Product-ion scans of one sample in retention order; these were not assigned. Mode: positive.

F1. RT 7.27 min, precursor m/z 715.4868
mz,intensity
97.1031,4
123.0804,2
123.1179,3
145.0960,2
161.9623,2
169.0485,3
193.1161,3
206.8811,2
284.9835,2
317.2491,3
317.6635,2
321.2521,2
324.9576,2
332.1568,2
337.1020,3
350.2656,2
356.2397,2
357.1437,2
357.2404,41
358.2423,19
359.2459,7
360.2506,3
364.2802,2
365.1267,2
375.2473,4
376.2589,2
378.2603,4
381.2387,100
382.2429,31
382.2902,3
383.2487,12
384.2508,2
387.3222,3
392.2831,3
504.3653,2
546.3577,2

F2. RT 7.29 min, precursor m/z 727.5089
mz,intensity
72.0135,2
146.9793,3
160.1458,3
185.1283,2
200.1431,2
221.2468,2
265.3106,3
267.9073,3
272.1047,2
285.2047,3
335.2544,4
341.2573,3
343.2260,3
345.2238,3
346.2291,2
347.9661,2
355.2346,2
355.8780,2
357.2374,54
358.2408,13
359.1993,3
372.9626,2
373.7269,2
375.1617,2
375.2505,100
375.3389,3
375.8705,2
376.2505,41
377.2530,9
381.2457,4
382.2410,3
392.3773,2
396.2022,2
415.1918,2
473.2967,5
607.3585,4

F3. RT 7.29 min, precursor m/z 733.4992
mz,intensity
104.1018,3
105.0642,3
164.1910,3
184.0749,4
187.1080,4
199.1543,4
211.1603,3
239.2268,3
299.1764,4
306.8674,3
311.1600,4
311.2406,4
321.1556,4
335.2523,4
343.2215,9
357.2374,36
358.2422,16
359.2684,4
359.8727,4
362.8372,3
375.2486,100
375.3042,6
376.2544,27
376.3273,6
377.2511,4
381.2389,88
382.2407,32
382.3148,7
384.2412,8
401.2035,3
401.2636,16
402.2716,8
473.3044,5
484.2170,3
532.3651,10
540.3473,3

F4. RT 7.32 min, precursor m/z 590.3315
mz,intensity
86.0939,9
98.9808,11
104.1046,46
105.1071,9
109.0255,12
146.9795,21
179.1008,8
225.0183,9
225.1644,10
230.0378,10
242.7762,11
244.0974,9
254.0517,9
258.1331,11
261.0417,11
262.0508,8
340.7402,15
354.2281,9
357.2312,8
412.6970,12
422.9038,9
429.2104,8
463.3159,11
473.3013,100
474.2987,28
475.3000,11
485.1938,8
499.2092,8
500.2072,9
511.2553,11
532.3718,39
533.3783,9
544.2256,9
558.1771,8
587.2272,26
588.2274,14

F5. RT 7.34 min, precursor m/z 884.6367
mz,intensity
86.0886,3
104.1041,15
105.1094,3
124.9958,3
355.0485,2
375.2506,3
387.2176,2
401.2845,2
437.7079,2
451.1768,3
463.2953,2
467.2961,2
473.1672,2
473.3010,16
474.3075,8
480.3464,3
510.3831,5
511.3909,4
512.3923,2
532.3742,100
532.4655,3
532.6093,2
533.3790,27
533.4654,3
534.3781,4
534.6068,2
535.0850,2
620.1551,2
728.7604,2
810.5850,2
836.5123,3
881.5460,2

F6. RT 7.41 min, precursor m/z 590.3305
mz,intensity
82.9523,11
86.0939,10
104.1033,19
105.0622,10
105.1091,11
122.9768,8
189.0669,9
223.1196,9
229.1099,9
230.0858,9
232.0681,9
232.1075,11
233.0767,12
237.1653,10
310.2841,10
355.2199,8
363.2336,9
367.1922,9
382.2451,8
391.2443,13
399.2313,10
406.2966,9
471.3386,8
473.2982,100
474.3029,21
474.3991,9
475.3044,17
482.3338,9
510.4012,12
512.2107,9
532.3658,20
532.4518,8
533.3776,29
540.3431,9
544.2433,11
588.2340,9

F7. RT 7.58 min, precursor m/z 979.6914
mz,intensity
140.0852,4
147.0736,4
151.1432,4
175.1088,4
207.1816,4
258.8182,6
265.2269,4
289.1466,5
291.1648,5
303.1199,4
316.7746,5
333.2485,5
347.1625,4
351.2581,8
351.2838,6
353.2644,17
387.3362,4
400.9335,4
468.2670,4
519.3599,4
529.3104,4
535.0197,4
535.9857,4
536.7960,4
561.2750,5
561.4207,4
575.3168,6
593.3301,8
620.9562,5
635.3317,8
652.1956,5
653.3454,100
654.3470,32
835.6085,5
889.6491,4
907.6537,5

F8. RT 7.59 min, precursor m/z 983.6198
mz,intensity
134.1060,4
145.0435,3
149.0910,3
154.0863,3
241.2052,3
304.7834,4
311.2973,3
316.7857,3
327.2409,3
328.7541,3
353.2672,23
353.4092,3
354.2632,5
355.2164,5
357.2356,6
373.1897,4
394.2861,3
395.8468,3
424.6717,3
429.2671,3
436.3482,3
462.3665,3
473.3236,3
501.8020,3
507.2539,3
553.3355,4
554.3611,3
591.3401,4
593.3207,5
609.3810,3
616.3431,3
651.5104,3
653.3441,100
654.3475,45
655.3511,5
656.3805,4

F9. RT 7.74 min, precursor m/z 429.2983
mz,intensity
95.0805,13
96.0892,13
115.0728,16
121.1015,13
132.0879,16
137.0596,13
144.0851,8
145.0986,9
154.0914,10
157.0992,9
160.1160,14
168.0887,8
169.1186,13
187.0894,10
187.1085,13
191.1051,9
195.1161,8
197.1317,8
211.1492,9
230.1435,13
231.1096,9
237.1580,9
247.1664,8
249.1738,12
254.1184,14
256.1219,14
257.1091,9
299.1702,9
310.8943,8
327.0749,21
362.2726,13
369.1152,11
387.1937,9
412.3299,13
427.2773,10
429.2996,100

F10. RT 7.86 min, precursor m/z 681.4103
mz,intensity
145.0961,14
147.1145,14
157.1007,15
164.9419,18
173.0785,17
176.0807,15
184.0726,24
186.1496,17
200.8582,13
205.0809,15
237.1623,15
247.1161,16
295.1810,13
297.1412,14
345.2759,20
363.9844,14
371.2384,15
372.2032,14
375.2154,15
385.2666,24
445.2711,16
451.2603,20
509.2973,17
527.3115,25
528.3121,24
530.3579,16
575.3412,21
603.3855,46
604.3898,17
621.3926,21
622.3867,16
622.4379,15
653.3736,17
663.4011,34
679.5191,14
681.4125,100

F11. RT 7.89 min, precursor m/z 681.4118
mz,intensity
89.0554,14
104.1047,15
109.0939,14
133.0787,18
135.1160,15
146.0914,16
157.1003,15
199.1572,18
254.8219,12
275.1636,14
289.1631,14
289.2375,12
301.1707,16
337.1019,19
338.1102,13
341.2244,13
369.1870,13
375.2466,13
390.3050,12
416.8178,12
419.2158,21
433.2471,13
449.2727,15
468.3050,13
483.3077,18
499.3018,15
527.3104,21
527.3905,18
528.3907,12
538.3392,12
604.3794,15
621.3864,13
622.4185,14
663.3922,16
664.4017,13
681.4110,100

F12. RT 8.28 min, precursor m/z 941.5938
mz,intensity
95.0446,11
166.1252,11
177.1110,13
190.0209,15
225.1763,12
238.0939,12
252.1666,12
264.1659,12
324.8573,13
341.2063,16
361.2249,11
383.2565,11
384.2105,11
409.9996,12
457.1449,12
506.4615,14
522.2585,11
533.1868,18
533.2276,10
533.3461,55
534.3466,45
548.9677,11
555.3204,13
566.4261,11
585.7347,12
587.2197,17
609.2122,83
609.3547,15
610.2129,64
611.2106,24
627.2206,22
628.2082,14
631.1846,17
687.4966,12
937.7759,12
941.5951,100

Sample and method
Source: Porites
MS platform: maXis
Study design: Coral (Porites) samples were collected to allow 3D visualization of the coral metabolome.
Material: coral tissue
Title: 3D Coral Metabolomics
Accession: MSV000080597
